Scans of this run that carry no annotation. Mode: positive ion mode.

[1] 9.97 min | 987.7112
LARGE at m/z 987.7103 / 117.0901 / 986.2062.
MEDIUM at m/z 679.4623 / 984.7285 / 447.2972 / 737.5001 / 175.1348 / 87.0419 / 795.5483 / 389.2459 / 985.2437 / 621.4212 / 911.6234 / 505.3340 / 969.6732.
SMALL at m/z 965.6699 / 157.1248 / 115.0770 / 796.5424 / 853.5753 / 233.1685 / 563.3763 / 757.4656 / 912.6398 / 979.2156 / 619.4108 / 985.6367.

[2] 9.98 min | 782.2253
LARGE at m/z 782.2234 / 117.0897 / 779.5222 / 780.5684 / 583.3981 / 621.4171 / 175.1322 / 467.3117.
MEDIUM at m/z 737.5018 / 780.6528 / 779.5803 / 233.1752 / 438.7882 / 255.2333 / 99.0782 / 525.3469 / 157.1250 / 738.5029 / 255.1574 / 385.2158 / 612.9088 / 325.2202 / 496.3255 / 679.4645 / 409.2714 / 438.2911 / 670.4611 / 613.4155.

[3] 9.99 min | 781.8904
LARGE at m/z 781.8885 / 255.2313 / 117.0926 / 438.2918 / 467.3069 / 87.0422 / 779.5077 / 175.1303 / 157.1189 / 780.2386 / 779.5616 / 99.0800 / 438.7903 / 409.2712 / 693.9815 / 331.2236 / 612.4189 / 496.3385.
MEDIUM at m/z 563.3777 / 778.5250 / 363.9225 / 679.4633.

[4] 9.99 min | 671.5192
LARGE at m/z 667.7902 / 668.1237 / 668.4581.
MEDIUM at m/z 668.7968 / 671.5229 / 667.4546 / 387.2473.
SMALL at m/z 669.1219 / 669.9265 / 669.4600 / 388.2575 / 669.4198 / 667.8939 / 669.5107 / 646.4230 / 389.2522 / 668.5399 / 175.1355 / 330.2040 / 669.8021 / 325.2034 / 668.0146 / 667.3691 / 668.3388 / 669.3709 / 667.2781 / 668.6882 / 669.6438.

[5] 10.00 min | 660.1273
LARGE at m/z 657.7719 / 657.4383 / 117.0894 / 247.8307 / 447.2943 / 186.1225 / 389.2495 / 81.0308 / 409.2682 / 175.1336 / 233.1751 / 305.8731.
MEDIUM at m/z 505.3307 / 215.1443 / 563.3822 / 658.4435 / 267.1783 / 658.1052 / 467.8038 / 467.3068 / 99.0790 / 273.1883 / 371.2383 / 157.1223 / 302.2059 / 438.2872 / 409.7671 / 302.7111.

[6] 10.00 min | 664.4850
LARGE at m/z 186.1221 / 267.1772 / 447.2955 / 621.4162 / 117.0915 / 247.8302 / 389.2531 / 325.2179 / 438.2848 / 505.3348 / 101.0958 / 244.1667 / 661.4534 / 305.8763 / 99.0786 / 233.1751 / 563.3781 / 409.2654 / 286.8558 / 81.0296 / 248.1674 / 87.0413 / 215.1417 / 661.9455 / 525.3491 / 496.3285 / 622.4218 / 467.3063.

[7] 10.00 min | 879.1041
LARGE at m/z 879.0961 / 876.6216.
MEDIUM at m/z 876.1160 / 856.5881 / 877.1299 / 874.6159.
SMALL at m/z 875.6585 / 855.5961 / 875.5997 / 115.0740 / 496.3318 / 99.0788 / 520.9447 / 856.0952 / 345.1983 / 876.3090 / 877.0468 / 447.3243 / 844.5613 / 183.0684 / 487.3263 / 835.5825 / 857.0840 / 807.4947 / 876.7076 / 611.3898 / 612.4196 / 874.7650.

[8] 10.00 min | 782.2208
LARGE at m/z 782.2227 / 779.5250 / 737.5048 / 117.0894 / 233.1771 / 679.4609 / 467.3097 / 780.5548.
MEDIUM at m/z 87.0428 / 175.1339 / 99.0788 / 525.3497 / 255.2315 / 563.3845 / 583.3866 / 409.2621 / 389.2516 / 101.0960 / 780.5159 / 447.2957 / 505.3391 / 621.4156 / 496.3359 / 780.6587.

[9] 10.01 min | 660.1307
LARGE at m/z 657.7739 / 657.4402 / 117.0904 / 233.1742 / 186.1222 / 99.0789 / 175.1315 / 305.8724 / 273.1863 / 247.8295 / 447.2924 / 244.1642 / 157.1027 / 81.0301 / 438.2858.
MEDIUM at m/z 658.1003 / 409.2724 / 157.1207 / 267.1794 / 467.3042 / 496.3257 / 505.3395 / 563.3789 / 525.3499 / 438.7919 / 658.4380 / 621.4111 / 101.0953.

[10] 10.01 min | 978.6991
LARGE at m/z 975.1682 / 975.6716 / 974.6647 / 117.0905 / 976.1710 / 273.1865.
MEDIUM at m/z 233.1757 / 99.0793 / 302.2078 / 621.4175 / 853.5897 / 737.5253 / 175.1311 / 679.4570 / 795.5317 / 447.2934 / 101.0954 / 680.4602 / 244.1633 / 505.3345 / 563.3831 / 215.1439 / 159.1358 / 87.0431 / 331.7324 / 360.7487 / 976.6837 / 974.1450.

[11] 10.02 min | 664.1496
LARGE at m/z 117.0898 / 563.3777 / 438.2905 / 621.4197 / 267.1766 / 409.2717 / 467.3075 / 389.2519 / 505.3343 / 175.1306 / 438.7886 / 447.3005 / 81.0305 / 660.4622 / 186.1231 / 313.1967 / 325.2135 / 99.0795 / 380.2464 / 244.1681 / 247.8295 / 496.3308 / 273.1873 / 331.2125 / 286.8600 / 661.4509 / 157.1020 / 622.4250.

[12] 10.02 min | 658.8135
LARGE at m/z 117.0886 / 247.8311 / 505.3342 / 447.2929 / 438.2877 / 563.3754 / 380.2430 / 267.1748 / 99.0786 / 244.1674 / 389.2517 / 496.8288 / 302.2118 / 438.7927 / 175.1324 / 233.1747 / 379.2375 / 81.0298 / 655.5010 / 186.1245 / 525.3571 / 331.2086 / 409.2688 / 313.2065 / 496.3327 / 157.1069 / 448.2947 / 621.4076.

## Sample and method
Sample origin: Homo sapiens
MS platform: maXis
Material: feces
Title: Danone fermentation study
Repository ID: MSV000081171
